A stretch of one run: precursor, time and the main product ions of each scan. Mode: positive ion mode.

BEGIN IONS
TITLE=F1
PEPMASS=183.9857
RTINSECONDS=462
159.967 8
158.969 7
156.952 8
130.964 13
128.939 9
126.971 18
122.055 6
118.942 22
116.972 15
113.963 30
106.061 7
104.983 6
102.896 10
101.947 6
100.935 10
99.950 6
98.962 15
97.969 100
92.917 10
87.947 6
84.963 8
72.938 7
END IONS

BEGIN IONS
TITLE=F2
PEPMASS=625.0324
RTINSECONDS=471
623.031 38
622.028 100
559.016 3
558.015 7
541.005 5
540.004 19
478.992 2
477.988 8
475.994 4
455.987 4
415.975 4
413.977 3
393.973 5
351.958 2
349.960 2
331.954 3
289.943 3
END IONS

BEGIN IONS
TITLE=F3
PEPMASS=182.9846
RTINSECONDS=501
147.074 11
141.957 17
140.950 16
131.974 10
128.937 17
126.966 9
120.948 10
118.959 14
118.942 24
116.971 21
116.951 10
115.979 10
115.947 9
113.962 37
112.957 9
103.946 10
101.948 11
100.951 10
100.931 22
97.970 100
88.938 12
87.945 10
END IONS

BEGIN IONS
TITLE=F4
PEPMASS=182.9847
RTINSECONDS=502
148.961 10
141.958 10
140.953 11
131.974 11
128.939 12
126.968 12
125.973 9
118.945 18
116.973 20
115.962 17
113.963 39
111.967 13
102.974 10
101.952 13
100.931 38
99.949 10
98.964 11
98.937 9
97.968 100
96.971 14
95.975 17
81.070 11
END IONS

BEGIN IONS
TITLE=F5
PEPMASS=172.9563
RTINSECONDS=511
167.954 11
163.953 9
151.942 12
148.970 11
136.978 9
133.968 9
132.934 13
132.012 12
131.930 21
130.969 11
130.924 9
126.955 11
113.956 9
112.956 16
109.070 13
100.025 9
92.901 50
91.904 10
90.905 100
89.941 27
89.910 15
86.046 9
END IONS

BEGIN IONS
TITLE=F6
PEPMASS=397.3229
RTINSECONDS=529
380.320 49
379.312 100
375.950 18
373.968 25
353.957 20
351.953 15
331.953 21
316.936 16
313.942 17
307.966 15
298.971 17
295.980 15
247.938 22
245.935 22
233.970 15
229.916 15
199.026 15
185.951 19
133.970 33
115.960 98
113.964 29
74.945 15
END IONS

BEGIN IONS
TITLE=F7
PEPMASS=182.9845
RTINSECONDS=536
159.969 9
154.973 8
148.977 9
148.956 12
141.957 13
140.951 11
131.971 7
130.940 8
128.940 10
126.972 11
118.942 26
116.972 17
114.933 8
113.963 78
112.957 27
108.964 8
101.955 14
100.934 19
99.934 12
98.964 11
97.969 100
95.971 7
END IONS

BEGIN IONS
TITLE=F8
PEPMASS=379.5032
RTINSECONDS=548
363.324 60
360.809 66
348.294 63
335.347 66
328.966 57
314.841 59
313.199 70
304.123 58
298.823 58
280.804 71
247.941 65
239.062 66
218.867 59
205.015 63
189.081 72
182.963 63
174.997 58
153.982 57
129.046 81
122.985 63
115.961 100
111.033 81
END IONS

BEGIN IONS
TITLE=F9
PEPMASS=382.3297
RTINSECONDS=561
382.325 100
366.300 32
363.317 45
361.303 32
329.976 28
319.351 26
312.860 27
309.944 37
306.980 25
266.908 27
233.830 25
215.793 26
177.868 47
145.042 71
131.035 29
129.979 28
129.048 38
113.020 31
113.003 31
111.062 29
111.038 35
107.956 25
END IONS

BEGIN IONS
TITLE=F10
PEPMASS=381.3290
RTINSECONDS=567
381.330 100
363.320 20
348.294 10
347.281 13
284.817 10
280.828 11
251.848 17
247.938 11
240.916 9
229.919 15
212.948 10
191.888 14
190.088 9
150.981 9
145.043 32
130.049 13
129.047 13
127.034 10
115.960 12
112.037 9
111.037 20
110.949 12
END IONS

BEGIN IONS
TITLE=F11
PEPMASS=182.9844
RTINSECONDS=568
160.978 10
159.964 13
139.985 10
136.950 13
131.973 13
130.948 10
128.938 19
126.967 12
126.951 13
118.943 56
117.944 9
116.972 31
113.963 66
112.956 29
111.976 9
100.958 10
98.975 13
98.962 15
97.970 100
95.971 22
88.930 9
81.951 9
END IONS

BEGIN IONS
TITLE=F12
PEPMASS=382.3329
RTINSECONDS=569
382.331 62
379.340 30
365.279 36
364.328 28
363.315 35
345.270 48
335.999 30
310.820 36
267.845 37
248.041 28
244.904 30
200.851 29
145.043 76
137.095 36
130.043 36
129.048 69
127.034 74
114.016 59
112.958 38
111.037 100
103.056 35
72.938 35
END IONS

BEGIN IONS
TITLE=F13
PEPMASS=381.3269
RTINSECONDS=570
381.328 100
363.317 13
299.845 16
293.230 17
261.314 13
257.094 14
251.866 12
218.952 12
218.799 13
198.116 12
197.976 17
193.108 12
183.092 13
167.918 12
145.894 14
145.098 18
129.048 37
115.013 13
113.041 12
112.032 12
111.036 33
103.050 12
END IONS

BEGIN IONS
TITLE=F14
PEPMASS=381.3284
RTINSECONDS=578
381.331 100
366.295 10
365.312 18
363.322 15
354.140 10
298.827 10
296.844 10
272.858 11
261.828 9
233.831 19
229.924 10
227.961 9
147.955 12
145.041 32
141.020 11
130.043 12
129.047 43
128.979 11
126.966 9
115.005 13
113.028 13
111.039 14
END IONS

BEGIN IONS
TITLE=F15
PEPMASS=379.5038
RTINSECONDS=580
365.296 21
363.325 21
347.294 30
345.261 30
336.948 20
335.172 20
323.811 21
314.903 21
306.875 21
297.248 20
285.290 22
257.851 27
251.089 23
243.882 23
180.895 21
175.992 25
171.878 20
145.040 61
129.050 100
127.033 40
113.011 23
111.043 33
END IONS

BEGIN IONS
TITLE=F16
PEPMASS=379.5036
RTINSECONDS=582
364.322 48
363.318 69
347.288 29
320.289 24
317.793 22
314.857 24
308.885 23
298.837 21
297.162 24
256.951 21
210.919 24
158.999 23
145.043 24
133.968 24
131.024 23
129.049 98
127.033 38
117.968 27
115.959 32
113.014 43
112.039 22
111.037 100
END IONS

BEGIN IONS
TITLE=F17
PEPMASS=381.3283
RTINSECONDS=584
381.329 100
365.300 8
363.347 15
363.315 18
341.360 8
329.182 8
276.199 8
240.845 9
224.939 8
217.856 9
211.037 8
153.001 9
150.062 8
145.044 41
130.050 11
129.048 30
127.031 11
115.956 14
112.045 10
111.036 35
97.964 11
94.067 13
END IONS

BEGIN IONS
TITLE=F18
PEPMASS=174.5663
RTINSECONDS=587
163.996 8
160.907 10
159.076 9
158.981 9
153.065 8
152.945 10
150.955 9
149.938 21
135.942 7
133.930 13
132.073 9
131.929 24
130.972 7
116.971 11
115.942 10
113.959 11
108.914 15
97.934 9
92.901 54
91.907 10
90.904 100
84.959 9
END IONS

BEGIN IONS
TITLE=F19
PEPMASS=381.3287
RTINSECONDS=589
381.329 100
365.297 14
363.322 10
347.290 10
301.857 8
300.858 8
251.843 7
243.950 8
204.989 8
198.874 10
191.144 11
189.883 8
189.854 7
168.984 7
145.041 21
131.024 8
129.047 23
127.030 19
113.016 15
112.042 7
111.036 52
95.013 10
END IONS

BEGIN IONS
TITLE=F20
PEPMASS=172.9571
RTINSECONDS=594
151.943 11
150.837 9
149.942 22
148.975 8
148.958 9
133.926 13
133.088 9
131.929 23
129.932 16
125.974 9
122.021 8
113.964 16
112.956 14
110.915 10
104.005 8
92.902 30
90.923 8
90.903 100
89.941 20
88.908 12
74.939 11
72.940 12
END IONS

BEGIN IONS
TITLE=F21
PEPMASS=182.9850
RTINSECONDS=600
141.956 8
140.948 10
136.953 11
135.959 10
132.916 9
130.966 20
128.939 14
126.968 16
118.944 23
116.972 28
113.964 42
113.060 11
112.957 21
101.954 10
100.929 34
100.892 9
98.962 13
97.969 100
96.971 12
95.973 22
88.972 8
88.933 10
END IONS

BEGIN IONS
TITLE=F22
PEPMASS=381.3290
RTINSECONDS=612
381.329 100
366.301 9
365.309 7
363.318 23
347.293 8
331.343 7
295.136 9
287.891 7
181.085 6
168.997 7
149.942 7
145.042 29
133.028 6
131.024 7
129.048 41
128.033 8
127.032 16
115.959 7
115.054 7
113.017 19
111.037 48
92.902 7
END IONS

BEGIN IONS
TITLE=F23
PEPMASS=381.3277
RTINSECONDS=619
381.327 100
365.299 11
363.317 14
362.300 6
349.296 5
347.288 16
333.244 6
282.847 6
237.956 6
183.049 6
170.025 6
159.014 5
145.042 44
143.008 7
131.961 6
130.049 5
129.048 37
128.853 5
127.027 13
115.011 5
113.018 6
111.037 24
END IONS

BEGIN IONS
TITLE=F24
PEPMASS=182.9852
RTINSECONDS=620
146.049 11
141.959 17
136.961 10
130.969 10
126.968 26
118.942 32
117.063 11
116.971 26
115.968 11
114.962 23
113.965 54
112.959 33
101.945 10
101.897 13
100.934 18
99.934 15
98.963 31
97.968 100
96.970 10
95.974 12
89.950 10
72.937 12
END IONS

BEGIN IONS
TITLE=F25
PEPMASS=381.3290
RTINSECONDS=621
381.329 100
365.301 7
364.317 6
363.316 26
301.850 5
266.875 6
247.934 5
220.952 5
216.880 4
198.979 4
171.065 4
145.043 19
133.969 6
131.027 8
130.046 6
129.048 28
127.035 5
113.039 6
113.018 10
111.038 21
95.008 5
84.996 6
END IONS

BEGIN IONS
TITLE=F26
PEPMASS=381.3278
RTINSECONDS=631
381.329 100
365.301 8
364.321 10
363.320 30
347.285 8
313.840 8
312.857 7
290.893 7
278.838 8
237.114 7
232.835 8
222.862 9
213.938 7
210.974 8
165.083 8
129.047 34
127.034 12
116.960 8
111.038 21
101.949 9
100.021 9
95.009 8
END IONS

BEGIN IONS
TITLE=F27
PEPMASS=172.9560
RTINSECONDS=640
149.938 7
148.977 8
137.967 7
133.965 12
132.069 10
132.009 8
131.974 7
131.927 32
130.931 9
129.982 8
126.924 12
118.968 8
116.978 14
112.952 13
110.096 9
102.962 11
97.954 8
92.903 20
91.906 9
90.904 100
74.935 11
71.928 13
END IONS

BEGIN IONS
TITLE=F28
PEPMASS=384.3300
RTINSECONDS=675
384.328 100
382.334 13
381.997 13
351.809 11
296.919 10
269.806 10
261.989 10
250.116 10
240.883 10
239.868 10
229.931 12
221.937 10
204.978 11
203.038 13
196.981 10
147.039 10
147.009 10
145.046 10
129.045 12
128.033 10
117.992 11
115.960 10
END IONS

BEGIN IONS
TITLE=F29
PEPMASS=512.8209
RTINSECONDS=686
471.813 15
426.795 33
408.791 23
397.797 15
363.785 36
354.815 19
337.805 15
336.803 36
319.800 14
318.792 44
274.800 18
231.782 13
217.957 36
213.000 13
212.953 18
208.878 14
204.935 25
196.943 14
194.941 100
190.873 17
172.864 15
166.945 35
END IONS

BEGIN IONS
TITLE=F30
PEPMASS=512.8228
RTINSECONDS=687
471.820 16
426.792 19
408.789 27
379.784 17
363.794 37
336.806 50
325.813 19
320.795 14
318.792 42
289.787 13
278.796 15
226.893 19
217.956 58
212.953 32
209.934 14
204.936 21
194.942 100
184.954 14
176.931 15
173.907 15
166.946 20
84.011 16
END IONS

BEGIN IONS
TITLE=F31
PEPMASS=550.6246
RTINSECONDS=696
550.626 100
548.035 8
512.104 6
485.165 7
471.191 6
426.823 8
383.795 6
369.204 7
353.314 7
335.831 8
327.960 7
296.888 9
294.027 8
283.794 7
282.814 6
252.846 6
209.043 6
207.973 7
191.891 6
185.982 7
147.037 7
116.972 8
END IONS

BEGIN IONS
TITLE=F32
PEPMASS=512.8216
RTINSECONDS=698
453.788 28
426.799 46
409.796 21
408.787 82
406.789 26
397.793 20
381.800 31
379.783 23
363.789 80
337.811 28
336.802 39
325.830 24
319.795 31
318.792 100
235.968 19
226.895 23
217.956 38
212.951 23
195.937 37
194.939 61
171.959 20
166.946 19
END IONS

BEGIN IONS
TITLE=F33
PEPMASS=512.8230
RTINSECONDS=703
453.784 28
426.797 38
415.194 15
408.794 47
397.795 26
381.798 30
379.796 18
363.789 57
361.795 19
336.803 31
319.801 15
318.793 100
235.967 16
217.957 41
212.951 19
208.883 14
204.937 19
194.941 60
190.873 15
176.935 19
172.866 14
166.953 23
END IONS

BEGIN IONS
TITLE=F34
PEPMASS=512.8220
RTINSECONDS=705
453.786 34
444.809 19
426.799 58
408.792 32
381.798 52
379.796 20
365.799 20
363.789 53
336.804 40
334.804 30
325.811 31
319.800 24
318.793 100
316.796 34
280.873 23
274.803 26
226.897 25
219.993 18
217.955 45
212.949 62
194.939 69
176.928 20
END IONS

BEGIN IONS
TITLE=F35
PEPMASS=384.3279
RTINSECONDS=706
384.327 100
352.302 7
318.889 6
283.272 6
235.826 7
222.954 6
218.873 6
217.076 6
197.965 6
195.830 6
192.870 6
190.994 6
173.945 10
161.968 6
153.006 7
151.011 8
147.042 7
131.927 6
121.063 6
115.060 13
102.038 8
100.954 7
END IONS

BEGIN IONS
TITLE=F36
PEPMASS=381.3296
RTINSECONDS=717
381.330 100
365.303 27
363.348 19
363.307 18
315.903 17
306.917 19
291.904 17
288.885 23
247.932 15
229.007 16
217.158 15
201.004 18
194.982 18
191.162 17
179.007 17
158.946 17
156.967 16
149.058 23
145.045 43
129.045 19
111.035 21
109.027 18
END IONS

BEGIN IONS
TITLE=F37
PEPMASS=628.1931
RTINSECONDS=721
431.099 10
372.101 9
371.098 12
359.027 11
357.067 31
356.072 45
355.069 100
341.021 30
300.065 19
299.061 30
297.087 10
286.010 20
285.008 48
282.055 13
281.052 31
266.997 35
227.020 9
225.088 15
225.045 26
224.066 9
223.063 37
207.033 10
END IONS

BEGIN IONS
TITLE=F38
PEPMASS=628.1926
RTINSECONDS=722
429.087 22
372.099 22
371.101 27
360.029 19
359.024 28
357.071 17
356.070 35
355.068 100
342.019 28
341.014 30
301.060 21
299.063 91
286.015 20
285.008 46
281.050 20
266.999 17
226.059 17
226.040 23
225.042 58
224.063 24
223.064 59
149.044 24
END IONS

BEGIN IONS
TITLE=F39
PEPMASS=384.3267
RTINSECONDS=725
384.328 100
382.335 14
363.318 6
351.789 6
317.113 6
298.868 5
274.141 5
259.876 5
213.125 9
201.955 6
183.111 5
182.961 6
173.001 5
170.006 5
160.973 5
149.029 6
147.962 6
133.005 6
132.049 6
111.040 7
106.018 5
100.021 7
END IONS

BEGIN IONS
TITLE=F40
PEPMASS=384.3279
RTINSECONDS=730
384.330 100
382.327 9
367.293 9
364.322 7
322.785 6
312.013 6
289.094 7
287.002 6
283.249 7
209.121 7
181.104 7
171.123 6
162.052 7
142.986 6
141.959 7
131.984 7
131.049 8
127.045 8
118.029 6
116.966 11
98.976 6
97.006 11
END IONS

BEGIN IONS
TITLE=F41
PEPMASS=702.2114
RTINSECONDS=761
429.084 25
375.076 20
373.090 15
372.102 16
371.100 21
361.027 26
359.025 59
357.068 43
356.074 25
355.070 79
342.023 16
341.014 18
303.021 22
301.060 15
300.059 22
299.062 62
297.080 15
285.009 29
281.051 30
224.063 15
223.063 100
149.047 14
END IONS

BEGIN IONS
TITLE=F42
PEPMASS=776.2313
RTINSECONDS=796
429.092 28
371.102 36
359.028 42
357.066 11
356.069 26
355.071 100
342.018 11
341.017 24
301.057 13
300.066 11
299.061 46
286.007 10
285.010 19
281.052 22
266.999 22
227.025 10
225.043 19
224.060 17
223.064 52
221.089 14
167.053 21
149.045 11
END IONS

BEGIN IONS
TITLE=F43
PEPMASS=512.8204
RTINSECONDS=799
471.799 25
453.844 19
453.786 37
451.791 23
426.798 52
415.803 30
408.789 68
406.787 19
397.796 34
382.797 22
381.802 82
379.787 25
363.791 63
354.812 20
336.805 82
334.806 19
318.794 100
285.818 19
280.872 24
251.812 18
215.790 19
190.879 18
END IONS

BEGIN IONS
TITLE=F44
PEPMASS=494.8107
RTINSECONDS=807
492.307 12
426.796 19
424.803 11
408.789 16
397.794 14
382.804 12
381.795 36
363.790 47
343.817 12
336.799 26
334.804 16
318.791 100
308.811 15
285.820 12
280.871 11
275.807 17
274.801 17
273.128 12
262.853 16
249.806 16
215.790 14
159.865 12
END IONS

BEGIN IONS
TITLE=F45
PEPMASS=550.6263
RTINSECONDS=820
550.630 100
534.969 10
483.980 7
453.781 10
449.829 10
434.818 6
399.125 7
399.034 6
395.115 6
381.167 11
371.163 7
353.176 6
351.187 6
299.340 6
298.361 12
219.058 6
204.034 7
192.950 11
158.966 6
135.000 7
108.069 10
107.082 6
END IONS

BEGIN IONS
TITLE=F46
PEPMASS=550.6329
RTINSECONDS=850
550.629 100
548.610 6
548.394 10
505.323 5
489.987 5
391.106 7
381.157 10
380.100 5
350.011 6
333.196 8
307.231 5
299.130 7
298.351 10
237.978 5
231.112 5
192.785 6
189.076 6
184.973 5
174.075 6
167.041 5
163.081 5
163.000 7
END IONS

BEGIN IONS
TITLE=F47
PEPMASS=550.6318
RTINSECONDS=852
550.628 100
547.336 8
460.285 6
427.958 11
423.154 8
394.282 7
383.157 7
381.158 4
318.804 8
302.039 8
298.348 10
297.183 7
291.921 6
285.821 7
274.111 8
207.179 8
156.947 8
END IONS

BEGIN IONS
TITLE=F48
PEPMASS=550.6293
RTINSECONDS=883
550.625 100
548.533 8
547.359 8
531.090 7
493.416 9
490.017 8
486.353 8
386.988 8
382.167 8
381.149 13
369.048 11
356.389 10
322.235 9
308.916 9
301.014 10
296.344 7
277.035 10
268.801 7
232.034 9
198.956 14
195.069 10
149.137 9
END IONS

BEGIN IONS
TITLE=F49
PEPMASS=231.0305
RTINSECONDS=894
212.142 9
211.125 12
190.133 11
189.110 17
185.108 11
173.999 12
173.113 10
168.073 10
167.064 18
160.972 22
158.972 43
150.975 14
149.077 28
148.977 100
147.093 12
138.993 11
137.972 12
132.963 20
131.961 16
130.964 27
121.967 22
118.970 10
END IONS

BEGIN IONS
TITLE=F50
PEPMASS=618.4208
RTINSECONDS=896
558.056 76
551.047 53
540.000 100
521.393 59
506.975 53
506.156 74
448.936 53
447.156 58
427.230 58
416.949 56
413.982 67
395.961 52
372.958 50
371.957 50
357.140 64
306.942 55
290.933 83
278.016 50
247.204 50
177.107 62
144.008 59
113.130 50
END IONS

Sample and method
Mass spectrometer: maXis Impact
Study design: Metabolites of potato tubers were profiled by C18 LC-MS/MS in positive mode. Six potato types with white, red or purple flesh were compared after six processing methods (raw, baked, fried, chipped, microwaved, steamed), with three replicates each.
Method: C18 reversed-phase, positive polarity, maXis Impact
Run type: blank
Dataset: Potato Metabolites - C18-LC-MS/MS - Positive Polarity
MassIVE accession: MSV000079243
